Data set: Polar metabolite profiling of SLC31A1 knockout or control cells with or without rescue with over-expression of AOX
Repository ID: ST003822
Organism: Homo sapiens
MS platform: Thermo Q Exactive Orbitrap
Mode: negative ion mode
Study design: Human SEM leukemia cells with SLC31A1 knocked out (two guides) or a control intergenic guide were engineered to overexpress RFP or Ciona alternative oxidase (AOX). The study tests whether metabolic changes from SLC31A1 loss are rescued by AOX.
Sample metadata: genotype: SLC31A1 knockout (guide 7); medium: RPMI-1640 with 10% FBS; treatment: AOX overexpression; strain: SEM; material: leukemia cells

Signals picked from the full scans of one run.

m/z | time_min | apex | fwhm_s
112.988 | 10.07 | 6.0e5 | 5
342.077 | 10.07 | 3.6e5 | 30
151.051 | 10.07 | 2.2e5 | 13
154.003 | 10.07 | 1.4e5 | 12
102.028 | 10.07 | 1.1e5 | 21
598.104 | 10.07 | 1.1e5 | 9
75.011 | 10.07 | 9.9e4 | 6
118.051 | 10.07 | 8.4e4 | 14
438.983 | 10.09 | 1.8e5 | 11
452.993 | 10.09 | 1.1e5 | 11
549.094 | 10.09 | 9.9e4 | 17
437.020 | 10.09 | 8.0e5 | 12
263.089 | 10.09 | 2.9e5 | 13
557.082 | 10.09 | 1.7e5 | 17
283.068 | 10.09 | 1.5e5 | 23
456.994 | 10.09 | 1.3e5 | 12
223.025 | 10.09 | 1.2e5 | 9
289.069 | 10.09 | 1.0e5 | 14
168.013 | 10.09 | 8.4e4 | 9
310.989 | 10.09 | 8.2e4 | 17
114.056 | 10.09 | 8.1e4 | 17
593.101 | 10.12 | 1.1e5 | 21
153.990 | 10.12 | 1.1e5 | 9
166.055 | 10.12 | 9.8e4 | 43
202.008 | 10.12 | 9.0e4 | 12
228.997 | 10.14 | 4.5e5 | 18
251.041 | 10.14 | 1.9e5 | 24
459.001 | 10.14 | 1.2e5 | 12
455.086 | 10.14 | 8.4e4 | 11
287.041 | 10.14 | 7.9e4 | 15
246.062 | 10.14 | 7.8e4 | 12
230.986 | 10.14 | 7.7e4 | 8
347.041 | 10.17 | 6.0e5 | 12
302.052 | 10.17 | 3.1e5 | 26
555.065 | 10.17 | 1.2e5 | 12
294.084 | 10.17 | 1.1e5 | 33
157.087 | 10.17 | 8.1e4 | 23
164.036 | 10.17 | 7.5e4 | 21
458.040 | 10.19 | 1.3e5 | 17
276.073 | 10.19 | 1.2e5 | 16
124.040 | 10.19 | 8.4e4 | 11
189.041 | 10.19 | 8.2e4 | 8
120.999 | 10.19 | 8.2e4 | 17
399.058 | 10.21 | 1.1e5 | 21
262.057 | 10.21 | 9.7e4 | 14
205.036 | 10.22 | 1.2e5 | 24
232.046 | 10.22 | 1.2e5 | 15
366.069 | 10.22 | 7.8e4 | 36
103.004 | 10.24 | 9.2e5 | 12
112.988 | 10.24 | 4.4e5 | 8
175.033 | 10.24 | 9.7e4 | 8
337.042 | 10.26 | 6.5e5 | 15
127.004 | 10.27 | 1.2e6 | 48
172.025 | 10.27 | 4.8e5 | 14
78.959 | 10.27 | 4.1e5 | 6
385.026 | 10.27 | 2.1e5 | 15
361.022 | 10.27 | 2.1e5 | 15
459.079 | 10.27 | 1.7e5 | 18
407.008 | 10.27 | 1.5e5 | 14
321.028 | 10.27 | 1.5e5 | 20
369.032 | 10.27 | 1.2e5 | 12
107.024 | 10.27 | 1.1e5 | 23
426.982 | 10.27 | 9.0e4 | 9
170.010 | 10.27 | 9.0e4 | 24
86.025 | 10.29 | 5.2e5 | 12
197.996 | 10.29 | 2.3e5 | 59
154.004 | 10.29 | 1.5e5 | 6
229.012 | 10.29 | 1.4e5 | 12
396.972 | 10.29 | 1.0e5 | 8
123.056 | 10.29 | 9.2e4 | 12
411.079 | 10.29 | 8.4e4 | 14
349.041 | 10.31 | 7.6e4 | 11
407.084 | 10.32 | 6.4e5 | 30
395.028 | 10.32 | 5.9e5 | 14
106.023 | 10.32 | 4.9e5 | 21
362.006 | 10.32 | 4.1e5 | 12
463.074 | 10.32 | 1.4e5 | 15
355.016 | 10.32 | 1.1e5 | 11
329.052 | 10.32 | 7.8e4 | 15
350.038 | 10.35 | 1.5e5 | 14
129.092 | 10.35 | 8.1e4 | 23
78.959 | 10.37 | 6.2e5 | 6
112.988 | 10.37 | 4.3e5 | 5
259.023 | 10.37 | 2.8e5 | 13
394.032 | 10.37 | 1.7e5 | 14
376.021 | 10.37 | 1.3e5 | 13
408.087 | 10.37 | 1.2e5 | 29
231.015 | 10.37 | 7.9e4 | 12
261.949 | 10.40 | 9.8e5 | 20
333.060 | 10.40 | 6.3e5 | 11
322.045 | 10.40 | 2.7e5 | 8
197.979 | 10.40 | 1.7e5 | 6
194.947 | 10.40 | 1.4e5 | 14
176.936 | 10.40 | 1.4e5 | 11
87.045 | 10.40 | 1.1e5 | 38
178.008 | 10.40 | 1.1e5 | 15
337.090 | 10.40 | 9.7e4 | 22
166.055 | 10.40 | 8.8e4 | 12
349.023 | 10.42 | 1.4e6 | 14
273.073 | 10.42 | 8.5e5 | 11
319.012 | 10.42 | 8.4e5 | 9
461.058 | 10.42 | 8.3e5 | 12
88.988 | 10.42 | 7.9e5 | 41
295.068 | 10.42 | 5.8e5 | 21
345.058 | 10.42 | 5.3e5 | 14
348.026 | 10.42 | 3.7e5 | 14
367.053 | 10.42 | 3.4e5 | 25
259.046 | 10.42 | 2.6e5 | 15
243.063 | 10.42 | 2.5e5 | 11
187.025 | 10.42 | 2.5e5 | 20
133.018 | 10.42 | 1.9e5 | 9
465.090 | 10.42 | 1.7e5 | 12
275.022 | 10.42 | 1.6e5 | 7
481.065 | 10.42 | 1.4e5 | 16
421.063 | 10.42 | 1.4e5 | 18
333.028 | 10.42 | 1.1e5 | 11
116.983 | 10.42 | 1.1e5 | 23
189.021 | 10.42 | 8.7e4 | 6
271.046 | 10.42 | 8.3e4 | 16
108.992 | 10.42 | 8.2e4 | 15
224.980 | 10.42 | 8.1e4 | 9
247.027 | 10.42 | 7.4e4 | 12
507.044 | 10.44 | 1.9e5 | 6
318.016 | 10.44 | 1.9e5 | 9
389.073 | 10.44 | 1.6e5 | 23
356.063 | 10.44 | 1.0e5 | 11
303.036 | 10.45 | 8.4e5 | 12
112.988 | 10.45 | 4.0e5 | 6
309.047 | 10.45 | 1.9e5 | 21
213.041 | 10.45 | 1.1e5 | 14
179.048 | 10.45 | 1.0e5 | 6
509.060 | 10.45 | 9.7e4 | 15
279.073 | 10.45 | 9.0e4 | 18
599.111 | 10.45 | 8.0e4 | 21
283.057 | 10.45 | 7.9e4 | 6
109.029 | 10.45 | 7.6e4 | 21
467.046 | 10.45 | 7.6e4 | 12
431.084 | 10.47 | 3.4e5 | 24
257.982 | 10.47 | 1.6e5 | 5
346.059 | 10.47 | 9.7e4 | 9
365.054 | 10.47 | 9.3e4 | 8
161.046 | 10.47 | 1.1e6 | 12
380.065 | 10.47 | 7.7e5 | 26
136.033 | 10.47 | 5.3e5 | 5
71.014 | 10.47 | 3.8e5 | 6
125.024 | 10.47 | 2.7e5 | 18
279.036 | 10.47 | 2.7e5 | 18
239.078 | 10.47 | 2.0e5 | 9
379.069 | 10.47 | 1.9e5 | 15
347.003 | 10.47 | 1.8e5 | 7
257.031 | 10.47 | 1.7e5 | 15
222.062 | 10.47 | 1.5e5 | 14
324.066 | 10.47 | 1.4e5 | 13
215.033 | 10.47 | 1.0e5 | 9
539.069 | 10.47 | 1.0e5 | 18
168.013 | 10.47 | 8.4e4 | 9
536.058 | 10.49 | 7.8e4 | 12
88.988 | 10.50 | 1.2e6 | 5
365.073 | 10.50 | 1.8e5 | 29
115.076 | 10.50 | 1.6e5 | 68
326.974 | 10.50 | 1.3e5 | 15
395.064 | 10.50 | 1.3e5 | 6
159.030 | 10.50 | 1.2e5 | 18
493.064 | 10.50 | 1.2e5 | 21
185.112 | 10.50 | 1.0e5 | 38
537.054 | 10.52 | 3.7e5 | 8
357.971 | 10.52 | 9.9e4 | 15
328.938 | 10.52 | 7.8e4 | 12
168.991 | 10.52 | 1.6e6 | 12
392.016 | 10.52 | 1.2e6 | 11
323.063 | 10.52 | 1.0e6 | 27
425.094 | 10.52 | 3.5e5 | 37
467.086 | 10.52 | 2.3e5 | 20
362.085 | 10.52 | 2.2e5 | 23
521.115 | 10.52 | 1.9e5 | 18
197.009 | 10.52 | 1.8e5 | 20
290.100 | 10.52 | 1.5e5 | 10
276.044 | 10.52 | 1.2e5 | 9
199.025 | 10.52 | 1.1e5 | 11
151.051 | 10.52 | 1.1e5 | 6
195.030 | 10.52 | 9.7e4 | 12
84.009 | 10.52 | 9.4e4 | 24
172.958 | 10.52 | 8.8e4 | 9
357.047 | 10.52 | 8.5e4 | 15
248.049 | 10.52 | 7.6e4 | 9
377.014 | 10.54 | 1.1e6 | 14
149.009 | 10.55 | 1.9e5 | 14
579.103 | 10.55 | 1.8e5 | 14
221.060 | 10.55 | 8.2e4 | 8
332.063 | 10.57 | 5.6e5 | 14
134.987 | 10.57 | 5.6e5 | 6
71.014 | 10.57 | 4.3e5 | 8
207.023 | 10.57 | 2.9e5 | 15
338.074 | 10.57 | 2.0e5 | 11
424.055 | 10.57 | 1.5e5 | 15
378.017 | 10.57 | 1.3e5 | 13
145.051 | 10.57 | 1.3e5 | 48
375.057 | 10.57 | 1.2e5 | 15
229.959 | 10.57 | 1.2e5 | 7
107.999 | 10.57 | 1.2e5 | 32
519.100 | 10.57 | 8.9e4 | 8
537.109 | 10.57 | 8.6e4 | 17
197.913 | 10.57 | 8.3e4 | 14
261.025 | 10.60 | 7.1e5 | 14
247.046 | 10.60 | 6.5e5 | 12
135.023 | 10.60 | 5.6e5 | 15
207.004 | 10.60 | 2.4e5 | 6
257.981 | 10.60 | 2.1e5 | 5
138.038 | 10.60 | 1.3e5 | 15
129.092 | 10.60 | 9.7e4 | 17
634.048 | 10.60 | 9.7e4 | 8
521.059 | 10.60 | 9.5e4 | 41
259.985 | 10.60 | 9.2e4 | 3
555.066 | 10.60 | 7.7e4 | 5
536.959 | 10.62 | 8.8e4 | 13
135.024 | 10.62 | 1.6e6 | 14
88.988 | 10.62 | 1.4e6 | 11
456.993 | 10.62 | 1.1e6 | 17
307.048 | 10.62 | 7.0e5 | 13
157.012 | 10.62 | 3.9e5 | 39
273.025 | 10.62 | 3.2e5 | 21
135.022 | 10.62 | 2.7e5 | 12
438.982 | 10.62 | 2.5e5 | 12
452.993 | 10.62 | 2.3e5 | 15
135.013 | 10.62 | 2.2e5 | 6
350.042 | 10.62 | 2.1e5 | 32
477.070 | 10.62 | 2.0e5 | 14
199.171 | 10.62 | 1.8e5 | 66
154.995 | 10.62 | 1.7e5 | 18
74.001 | 10.62 | 1.7e5 | 8
497.056 | 10.62 | 1.5e5 | 17
317.052 | 10.62 | 1.4e5 | 18
266.088 | 10.62 | 1.3e5 | 11
423.256 | 10.62 | 1.3e5 | 12
182.997 | 10.62 | 1.3e5 | 8
129.056 | 10.62 | 1.3e5 | 59
422.794 | 10.62 | 9.7e4 | 8
439.073 | 10.62 | 9.0e4 | 5
264.073 | 10.62 | 8.7e4 | 5
361.078 | 10.62 | 7.9e4 | 5
290.008 | 10.62 | 7.4e4 | 12
117.019 | 10.65 | 1.6e6 | 18
217.036 | 10.65 | 1.4e6 | 15
72.993 | 10.65 | 3.6e5 | 14
534.969 | 10.65 | 2.5e5 | 6
195.051 | 10.65 | 2.1e5 | 17
89.006 | 10.65 | 1.6e5 | 9
531.084 | 10.65 | 1.6e5 | 12
105.757 | 10.65 | 1.5e5 | 18
647.007 | 10.65 | 1.4e5 | 9
424.082 | 10.65 | 1.1e5 | 18
207.094 | 10.65 | 1.0e5 | 12
466.090 | 10.65 | 9.9e4 | 15
113.036 | 10.65 | 8.3e4 | 11
573.106 | 10.65 | 8.2e4 | 18
307.028 | 10.65 | 8.0e4 | 3
86.001 | 10.65 | 8.0e4 | 9
422.964 | 10.67 | 2.7e5 | 11
422.977 | 10.67 | 2.1e5 | 17
423.101 | 10.67 | 8.9e4 | 6
135.035 | 10.67 | 1.6e6 | 18
291.036 | 10.67 | 2.4e5 | 26
289.033 | 10.67 | 2.1e5 | 17
306.052 | 10.67 | 1.7e5 | 12
185.112 | 10.67 | 1.2e5 | 26
352.042 | 10.67 | 1.2e5 | 17
161.026 | 10.67 | 1.0e5 | 12
157.087 | 10.67 | 1.0e5 | 6
625.109 | 10.67 | 9.9e4 | 11
101.061 | 10.67 | 9.8e4 | 56
228.984 | 10.67 | 9.4e4 | 6
397.966 | 10.67 | 9.1e4 | 5
101.004 | 10.67 | 8.2e4 | 8
134.988 | 10.70 | 5.7e5 | 12
279.053 | 10.70 | 4.3e5 | 29
135.039 | 10.70 | 3.4e5 | 11
135.020 | 10.70 | 2.8e5 | 15
135.014 | 10.70 | 1.7e5 | 11
138.986 | 10.70 | 1.4e5 | 11
278.058 | 10.70 | 1.3e5 | 24
206.936 | 10.70 | 1.1e5 | 15
172.026 | 10.70 | 1.1e5 | 27
422.786 | 10.70 | 8.0e4 | 15
311.062 | 10.72 | 9.7e5 | 15
365.085 | 10.72 | 5.0e5 | 15
76.970 | 10.72 | 4.3e5 | 322
135.073 | 10.72 | 4.3e5 | 8
122.991 | 10.72 | 3.7e5 | 77
207.005 | 10.72 | 2.4e5 | 8
282.020 | 10.72 | 2.0e5 | 11
571.092 | 10.72 | 1.5e5 | 15
149.046 | 10.72 | 1.4e5 | 18
364.053 | 10.72 | 1.4e5 | 25
310.989 | 10.72 | 1.2e5 | 12
233.155 | 10.72 | 9.3e4 | 5
99.020 | 10.72 | 7.4e4 | 6
445.063 | 10.74 | 1.2e5 | 14
116.035 | 10.75 | 1.9e5 | 147
154.996 | 10.75 | 1.1e5 | 6
84.009 | 10.75 | 8.6e4 | 12
135.025 | 10.77 | 1.2e6 | 9
378.037 | 10.77 | 9.3e5 | 26
351.038 | 10.77 | 8.7e5 | 33
291.084 | 10.77 | 4.4e5 | 29
108.004 | 10.77 | 3.4e5 | 83
104.035 | 10.77 | 1.7e5 | 14
439.092 | 10.77 | 1.6e5 | 5
229.036 | 10.77 | 1.3e5 | 14
539.126 | 10.77 | 1.2e5 | 20
123.056 | 10.77 | 9.1e4 | 17
423.248 | 10.77 | 9.1e4 | 6
170.010 | 10.77 | 8.9e4 | 8
251.041 | 10.77 | 8.4e4 | 25
362.042 | 10.79 | 4.7e5 | 23
578.961 | 10.79 | 1.6e5 | 21
99.009 | 10.80 | 1.1e6 | 12
112.988 | 10.80 | 5.3e5 | 24
505.989 | 10.80 | 3.4e5 | 17
364.072 | 10.80 | 2.6e5 | 15
364.042 | 10.80 | 2.5e5 | 22
317.016 | 10.80 | 2.4e5 | 8
171.139 | 10.80 | 1.9e5 | 497
176.020 | 10.80 | 1.8e5 | 11
527.958 | 10.80 | 1.7e5 | 17
112.999 | 10.80 | 1.2e5 | 47
527.069 | 10.80 | 1.2e5 | 27
156.030 | 10.80 | 1.2e5 | 20
213.007 | 10.80 | 1.0e5 | 6
185.987 | 10.80 | 9.5e4 | 17
166.055 | 10.80 | 8.8e4 | 40
134.025 | 10.80 | 8.7e4 | 14
164.035 | 10.80 | 8.6e4 | 11
287.041 | 10.80 | 8.2e4 | 6
189.052 | 10.80 | 8.1e4 | 9
353.009 | 10.82 | 8.5e4 | 15
254.991 | 10.83 | 2.3e5 | 12
323.029 | 10.83 | 1.6e5 | 14
165.067 | 10.83 | 1.5e5 | 27
189.021 | 10.83 | 1.2e5 | 18
121.041 | 10.83 | 1.2e5 | 43
319.068 | 10.83 | 1.0e5 | 4
424.965 | 10.83 | 9.6e4 | 12
168.984 | 10.83 | 8.9e4 | 14
593.075 | 10.83 | 7.6e4 | 15
292.087 | 10.83 | 7.6e4 | 18
175.036 | 10.85 | 4.6e5 | 6
263.475 | 10.85 | 1.7e5 | 18
96.009 | 10.85 | 1.4e5 | 24
379.068 | 10.85 | 1.3e5 | 11
249.025 | 10.85 | 1.2e5 | 14
143.072 | 10.85 | 1.2e5 | 11
153.020 | 10.85 | 1.1e5 | 43
633.001 | 10.85 | 9.8e4 | 15
107.991 | 10.85 | 7.7e4 | 8
261.073 | 10.85 | 7.6e4 | 17
152.989 | 10.88 | 1.1e6 | 119
461.058 | 10.88 | 4.6e5 | 15
134.989 | 10.88 | 3.0e5 | 14
228.984 | 10.88 | 8.8e4 | 8
379.069 | 10.90 | 7.9e4 | 20
309.047 | 10.90 | 8.3e5 | 18
335.074 | 10.90 | 8.1e5 | 15
570.075 | 10.90 | 1.8e5 | 12
422.999 | 10.90 | 1.7e5 | 9
112.004 | 10.90 | 1.1e5 | 52
543.095 | 10.90 | 1.0e5 | 16
185.083 | 10.90 | 1.0e5 | 31
87.045 | 10.90 | 9.4e4 | 11
172.958 | 10.90 | 8.1e4 | 6
114.056 | 10.90 | 7.6e4 | 9
362.052 | 10.92 | 1.1e6 | 12
267.036 | 10.92 | 7.5e5 | 16
132.030 | 10.93 | 1.4e6 | 11
175.036 | 10.93 | 1.3e6 | 8
135.072 | 10.93 | 2.6e5 | 11
289.116 | 10.93 | 2.2e5 | 9
479.106 | 10.93 | 1.7e5 | 26
154.003 | 10.93 | 1.7e5 | 35
329.052 | 10.93 | 1.3e5 | 12
154.995 | 10.93 | 1.0e5 | 12
138.986 | 10.93 | 8.8e4 | 28
157.015 | 10.93 | 8.0e4 | 11
134.018 | 10.93 | 7.7e4 | 8
379.089 | 10.95 | 3.1e5 | 69
88.988 | 10.95 | 1.6e6 | 6
135.025 | 10.95 | 5.8e5 | 12
241.012 | 10.95 | 4.5e5 | 11
281.052 | 10.95 | 3.2e5 | 53
201.052 | 10.95 | 1.1e5 | 11
336.077 | 10.95 | 1.0e5 | 14
519.102 | 10.95 | 7.5e4 | 38
299.041 | 10.98 | 2.8e5 | 10
319.045 | 10.98 | 2.3e5 | 13
505.085 | 10.98 | 2.1e5 | 17
201.004 | 10.98 | 1.7e5 | 9
363.057 | 10.98 | 1.5e5 | 18
417.069 | 10.98 | 1.4e5 | 21
221.031 | 10.98 | 1.4e5 | 11
310.050 | 10.98 | 1.3e5 | 17
138.002 | 10.98 | 1.3e5 | 37
